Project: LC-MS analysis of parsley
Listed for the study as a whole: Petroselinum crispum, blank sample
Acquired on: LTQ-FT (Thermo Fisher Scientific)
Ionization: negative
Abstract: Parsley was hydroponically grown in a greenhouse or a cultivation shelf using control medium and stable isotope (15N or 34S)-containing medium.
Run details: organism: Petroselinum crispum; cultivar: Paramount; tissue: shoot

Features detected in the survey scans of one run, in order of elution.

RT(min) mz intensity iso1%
39.83 459.187 7.1e4 23
39.83 544.204 2.3e4 -
39.83 695.316 2.2e4 35
39.83 526.206 1.9e4 -
39.83 650.016 1.9e4 -
39.87 449.167 3.3e4 18
39.87 477.104 2.6e4 24
39.87 553.157 2.1e4 36
39.87 567.266 1.9e4 -
39.90 497.224 6.2e4 24
39.90 665.136 2.7e4 33
39.90 629.209 2.1e4 28
39.90 439.182 1.8e4 -
39.94 551.178 2.5e4 -
39.97 401.185 3.2e4 15
39.97 713.157 2.5e4 34
39.97 581.584 1.8e4 -
40.00 498.162 7.7e4 22
40.00 477.198 6.8e4 -
40.03 563.235 3.5e4 29
40.03 775.266 2.2e4 35
40.07 379.198 4.3e4 19
40.07 547.240 4.0e4 24
40.11 581.589 2.0e4 -
40.11 593.282 1.7e4 -
40.14 779.276 3.5e4 -
40.14 795.329 3.3e4 35
40.14 289.130 3.0e4 15
40.14 571.225 2.7e4 23
40.14 803.355 2.6e4 26
40.17 327.109 2.5e4 -
40.17 595.224 2.4e4 27
40.17 679.152 2.3e4 25
40.17 965.387 2.3e4 47
40.17 526.196 1.8e4 -
40.21 485.224 3.6e4 -
40.21 721.329 2.7e4 41
40.21 1113.367 2.4e4 54
40.21 679.282 2.4e4 26
40.21 439.219 2.0e4 30
40.21 595.131 2.0e4 27
40.21 893.402 1.9e4 44
40.21 457.172 1.8e4 23
40.24 969.419 3.7e4 -
40.24 338.088 3.2e4 20
40.28 967.403 6.2e4 54
40.28 797.345 5.9e4 32
40.28 1189.383 3.0e4 57
40.28 529.120 2.0e4 20
40.31 337.151 4.4e4 -
40.31 509.214 2.5e4 28
40.35 973.449 8.1e4 42
40.35 801.377 3.5e4 46
40.35 635.166 2.6e4 33
40.35 793.296 2.4e4 38
40.35 526.214 2.3e4 -
40.35 649.995 1.7e4 -
40.38 971.434 4.4e4 43
40.41 891.407 1.8e4 49
40.45 551.178 3.8e4 26
40.45 597.146 3.1e4 26
40.45 665.193 1.7e4 31
40.52 647.219 5.7e4 26
40.52 811.193 2.4e4 33
40.52 367.104 1.9e4 -
40.55 379.161 9.2e4 16
40.55 593.209 5.2e4 24
40.58 625.141 6.5e4 26
40.58 619.167 4.7e4 33
40.62 369.159 4.4e4 -
40.62 525.219 4.1e4 -
40.62 681.297 3.8e4 27
40.62 535.204 3.1e4 -
40.62 605.245 1.9e4 25
40.65 499.146 2.9e4 24
40.69 649.235 5.9e4 31
40.69 683.240 3.7e4 24
40.69 519.172 3.1e4 20
40.69 341.088 3.0e4 -
40.69 537.198 2.2e4 26
40.69 581.566 1.9e4 -
40.69 526.180 1.8e4 -
40.73 565.178 7.3e4 23
40.73 543.136 5.4e4 26
40.73 341.125 4.7e4 21
40.73 607.188 4.6e4 24
40.73 573.183 3.7e4 25
40.77 801.209 4.6e4 36
40.77 1047.429 2.3e4 56
40.77 1013.408 2.3e4 55
40.77 755.204 1.7e4 -
40.80 969.419 2.4e4 -
40.84 589.178 5.7e4 22
40.84 973.449 3.3e4 45
40.84 511.167 2.5e4 24
40.84 849.303 2.4e4 40
40.87 461.167 4.6e4 23
40.87 1245.374 3.5e4 77
40.87 362.154 3.0e4 -
40.87 859.418 2.2e4 52
